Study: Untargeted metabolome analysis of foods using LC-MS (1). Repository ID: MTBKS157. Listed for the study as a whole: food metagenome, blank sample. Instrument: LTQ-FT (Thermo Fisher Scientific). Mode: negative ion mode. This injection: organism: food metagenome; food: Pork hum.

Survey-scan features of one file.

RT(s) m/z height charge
2027 684.758 2.1e4 2
2027 1348.724 2.1e4 2
2027 843.945 1.9e4 2
2027 644.763 1.6e4 2
2027 962.495 1.5e4 1
2027 969.399 1.4e4 1
2029 627.299 6.7e4 1
2032 599.304 5.1e4 1
2032 734.399 2.7e4 2
2032 500.309 1.6e4 1
2034 620.257 2.1e4 1
2036 592.262 2.9e4 1
2038 785.368 6.9e4 1
2041 956.433 6.1e4 1
2041 842.389 2.1e4 -
2041 822.400 1.4e4 1
2043 728.347 2.6e4 1
2046 790.311 2.8e4 1
2046 1073.044 1.4e4 2
2048 1293.536 1.4e4 1
2050 1198.142 4.6e4 2
2050 646.264 3.1e4 2
2050 684.758 2.6e4 2
2050 1211.652 1.2e4 2
2053 484.205 2.5e4 1
2060 444.210 3.1e4 1
2060 355.067 2.0e4 1
2062 842.389 2.7e4 2
2067 728.346 3.3e4 1
2069 1063.544 3.3e4 1
2069 263.140 3.1e4 1
2071 790.311 3.2e4 1
2071 946.433 2.8e4 2
2073 1010.462 7.2e4 2
2073 974.944 4.3e4 2
2073 784.889 1.3e4 2
2079 944.433 2.9e4 1
2081 932.509 2.2e4 2
2081 955.511 1.7e4 2
2084 971.459 2.3e4 2
2084 760.150 2.0e4 1
2084 997.507 1.8e4 2
2087 913.452 1.9e4 2
2087 601.320 1.2e4 -
2089 1165.478 1.8e4 1
2089 927.466 1.3e4 2
2089 991.413 1.2e4 1
2091 444.210 6.3e4 1
2091 828.373 4.3e4 1
2091 809.889 2.1e4 2
2091 1254.650 1.7e4 1
2094 1089.572 2.4e4 2
2094 623.315 1.3e4 1
2098 1307.623 2.6e4 1
2098 613.284 1.2e4 -
2102 1246.671 6.4e4 2
2102 799.372 2.5e4 2
2105 1294.683 2.9e4 2
2105 696.321 1.6e4 -
2105 885.396 1.4e4 1
2105 714.331 1.3e4 1
2108 528.268 1.3e4 1
2110 691.375 2.0e4 2
2110 717.889 1.2e4 2
2113 864.495 1.9e4 1
2115 293.114 1.2e4 -
2118 1015.030 5.9e4 2
2118 343.125 3.2e4 -
2118 881.509 2.8e4 1
2118 1405.742 1.4e4 2
2120 1065.541 1.3e4 2
2120 969.453 1.3e4 2
2122 619.273 1.3e4 -
2124 981.515 4.0e4 2
2124 816.848 1.8e4 2
2124 1132.097 1.2e4 2
2127 702.382 2.1e4 1
2129 790.900 1.7e4 2
2129 1014.514 1.5e4 2
2131 818.893 3.2e4 2
2133 676.331 1.2e4 -
2135 1134.093 7.1e4 2
2135 606.324 3.6e4 2
2135 1213.656 2.3e4 1
2135 1147.602 1.7e4 2
2137 688.315 2.0e4 1
2137 1311.663 1.3e4 1
2137 863.354 1.2e4 -
2140 881.862 1.9e4 -
2142 834.416 5.0e4 2
2142 906.920 3.2e4 2
2142 682.341 2.8e4 -
2142 1185.649 1.9e4 1
2145 293.151 4.0e4 1
2145 950.015 1.8e4 2
2145 1084.077 1.6e4 2
2145 358.198 1.5e4 -
2145 1229.674 1.5e4 1
2145 1107.078 1.3e4 2
2147 862.927 3.2e4 2
